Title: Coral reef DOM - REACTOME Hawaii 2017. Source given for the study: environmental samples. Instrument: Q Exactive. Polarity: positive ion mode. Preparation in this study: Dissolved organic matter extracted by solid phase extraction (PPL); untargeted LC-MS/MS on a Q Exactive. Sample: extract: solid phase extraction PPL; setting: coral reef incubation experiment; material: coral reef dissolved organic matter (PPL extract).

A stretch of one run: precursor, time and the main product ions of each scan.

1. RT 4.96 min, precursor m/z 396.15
strong (>30%): 158.060 378.130
medium (5-30%): 186.056 220.073 287.128 297.112 297.149 315.123 315.160 330.077 332.156 333.134 343.118 343.156 346.104 348.087 360.116 361.127 361.163 363.112 379.137 379.184
weak (<5%): 88.040 157.101 205.050 215.107 332.118 378.026

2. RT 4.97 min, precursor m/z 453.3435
strong (>30%): 435.333 453.344
medium (5-30%): 100.112 182.154 209.165 210.149 226.191 336.228 435.169 447.348
weak (<5%): 83.086 111.044 128.071 139.087 227.108 311.127 315.123 325.143 326.281 343.157 353.139 357.134 371.151 375.145 389.162 407.180 417.154 418.152

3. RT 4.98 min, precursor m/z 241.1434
strong (>30%): 97.065 109.101 163.112 167.070 241.143
medium (5-30%): 93.070 95.086 99.044 107.086 111.044 111.080 113.060 119.086 125.060 129.055 135.081 137.096 139.076 145.101 147.081 159.117 165.091 177.128 181.086 185.081 195.102 205.123 223.133

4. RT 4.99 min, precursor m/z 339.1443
strong (>30%): 109.065 145.101 157.102 159.080 159.117 161.096 163.075 173.096 175.112 187.112 189.091 191.107 201.092 201.128 205.123 215.107 229.122 233.117 247.133 257.117 261.113 275.128 285.113 293.139 303.123 303.159 321.135 339.144

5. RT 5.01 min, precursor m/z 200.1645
strong (>30%): 100.076 100.112 182.154 200.165
medium (5-30%): 83.086 101.060
weak (<5%): 83.049 128.951

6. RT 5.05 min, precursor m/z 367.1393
strong (>30%): 133.101 157.102 161.096 171.116 173.097 187.112 201.091 215.107 217.123 229.123 233.116 243.101 243.138 257.117 259.132 261.112 275.128 285.112 285.148 289.108 303.123 303.159 313.106 321.133 331.117 331.155 349.129 349.166

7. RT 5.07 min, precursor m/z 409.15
strong (>30%): 109.065 213.091 215.107 225.128 229.122 239.107 253.122 257.118 271.133 281.117 283.132 285.113 299.128 301.144 303.123 313.108 313.144 317.139 327.123 327.160 331.117 345.134 345.171 363.145 373.125 373.172 391.136 391.179

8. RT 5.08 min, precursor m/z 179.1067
strong (>30%): 133.101 179.107
medium (5-30%): 91.054 93.070 105.070 107.086 119.086 133.065 161.060 161.096
weak (<5%): 79.054 81.070 95.049 95.086 97.992 109.065 109.101 119.049 121.065 123.080 123.117 124.075 135.117 137.060 137.096 143.086 151.075 151.112

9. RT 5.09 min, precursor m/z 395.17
strong (>30%): 171.117 215.106 225.126 229.122 257.117 271.133 285.115 285.145 299.128 303.123 313.143 331.118 331.154 341.139 349.127 359.111 359.151 377.117 377.164 395.175
medium (5-30%): 157.101 187.112 211.112 243.101 257.153 267.138 313.107 349.166

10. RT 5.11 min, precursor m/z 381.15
strong (>30%): 109.065 157.101 161.096 199.112 201.092 203.107 211.113 215.106 225.128 229.123 239.108 243.138 253.124 257.117 271.133 275.128 285.113 289.143 299.128 303.124 317.139 321.135 327.124 335.150 345.134 345.172 363.146 381.152

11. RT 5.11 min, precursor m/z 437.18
strong (>30%): 83.049 121.065 123.081 173.096 189.091 229.123 255.137 267.102 267.138 269.117 281.118 285.149 299.127 309.111 313.142 327.123 331.154 337.143 355.117 355.155 373.124 373.166 383.150 391.140 401.121 401.167 419.134 419.174

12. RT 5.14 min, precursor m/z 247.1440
strong (>30%): 202.123 247.144
medium (5-30%): 174.092 174.128 212.107 230.118
weak (<5%): 124.087 133.101 148.112 159.117 173.083 176.107 184.112 187.113 188.107 200.094 201.077 218.105 229.136
